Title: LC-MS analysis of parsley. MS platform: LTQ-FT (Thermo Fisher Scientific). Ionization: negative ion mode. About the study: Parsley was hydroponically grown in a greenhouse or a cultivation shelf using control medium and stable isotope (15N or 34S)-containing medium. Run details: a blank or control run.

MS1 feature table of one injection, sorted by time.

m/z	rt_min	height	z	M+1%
345.4714	55.78	8.2e2	-	-
482.4269	55.78	8.0e2	-	-
325.1502	55.78	7.5e2	-	-
1107.0121	55.83	7.4e2	-	-
552.7338	55.88	1.4e3	-	-
1381.8222	55.93	1.5e3	-	-
517.3483	55.93	8.8e2	-	-
614.1617	55.98	2.1e3	-	-
690.9293	55.98	1.9e3	-	-
552.7464	55.98	1.7e3	-	-
502.4973	55.98	9.4e2	-	-
261.1527	55.98	8.4e2	-	-
325.1464	55.98	7.3e2	-	-
614.1977	56.08	1.0e3	-	-
403.2519	56.23	9.4e2	-	-
247.1371	56.28	1.2e3	-	-
614.1744	56.33	2.0e3	-	-
690.9434	56.33	1.8e3	-	-
1105.4953	56.33	1.3e3	-	-
789.6465	56.33	1.2e3	-	-
921.2508	56.33	9.5e2	-	-
368.5081	56.33	8.3e2	-	-
614.1647	56.43	2.1e3	-	-
219.8454	56.48	1.2e3	-	-
325.1524	56.48	7.6e2	-	-
552.7392	56.58	1.8e3	-	-
405.2676	56.58	1.4e3	-	-
502.4914	56.58	1.1e3	-	-
502.4822	56.63	1.1e3	-	-
368.4893	56.63	8.4e2	-	-
406.9016	56.63	7.5e2	-	-
614.1498	56.68	2.3e3	-	-
690.9192	56.68	2.0e3	-	-
1105.4469	56.68	1.4e3	-	-
419.2468	56.68	1.1e3	-	-
261.1527	56.68	9.1e2	-	-
921.2157	56.78	1.0e3	-	-
368.4933	56.78	9.8e2	-	-
425.1848	56.83	7.8e2	-	-
614.1556	56.88	2.2e3	-	-
789.6188	56.88	1.4e3	-	-
345.4632	56.88	1.0e3	-	-
1118.8869	56.88	7.5e2	-	-
538.9591	56.98	2.2e3	-	-
690.8967	56.98	1.4e3	-	-
247.1370	56.98	1.3e3	-	-
520.2159	56.98	1.3e3	-	-
614.1291	56.98	1.2e3	-	-
552.7190	56.98	1.1e3	-	-
403.2518	56.98	9.6e2	-	-
275.1682	57.02	1.1e3	-	-
1381.7883	57.12	1.4e3	-	-
345.4565	57.17	8.0e2	-	-
430.9731	57.17	7.8e2	-	-
394.8084	57.17	7.3e2	-	-
325.1337	57.17	7.2e2	-	-
690.9050	57.47	2.0e3	-	-
552.7282	57.47	1.8e3	-	-
789.6015	57.47	1.5e3	-	-
502.4794	57.47	9.5e2	-	-
517.5962	57.47	7.7e2	-	-
614.1397	57.52	2.1e3	-	-
261.1526	57.52	1.1e3	-	-
219.8456	57.57	1.0e3	-	-
419.2467	57.57	9.5e2	-	-
368.4962	57.62	8.9e2	-	-
406.9021	57.66	7.2e2	-	-
1348.9415	57.72	1.2e3	-	-
963.5449	57.77	7.5e2	-	-
519.9654	57.77	7.4e2	-	-
368.4990	57.81	9.0e2	-	-
552.1377	57.81	7.4e2	-	-
1118.8815	57.81	7.1e2	-	-
1105.4752	57.86	1.3e3	-	-
419.2468	57.86	9.5e2	-	-
449.2205	57.86	8.7e2	-	-
289.1838	57.86	7.4e2	-	-
614.1814	57.91	1.1e3	-	-
552.7585	57.96	1.2e3	-	-
247.1371	58.01	2.0e3	-	-
482.4276	58.01	9.0e2	-	-
614.1558	58.06	2.1e3	-	-
690.9203	58.06	2.0e3	-	-
552.7426	58.06	1.9e3	-	-
789.6213	58.06	1.4e3	-	-
502.4935	58.06	1.0e3	-	-
345.4672	58.06	9.3e2	-	-
921.2202	58.06	9.1e2	-	-
520.0903	58.06	7.5e2	-	-
425.1859	58.11	7.2e2	-	-
1348.9416	58.16	9.8e2	-	-
552.7238	58.21	1.5e3	-	-
502.4776	58.21	8.1e2	-	-
502.4994	58.26	1.2e3	-	-
421.2624	58.31	1.4e3	-	-
518.0928	58.31	1.1e3	-	-
221.8425	58.31	9.8e2	-	-
614.1443	58.35	2.1e3	-	-
690.9096	58.35	2.0e3	-	-
1105.4392	58.35	1.4e3	-	-
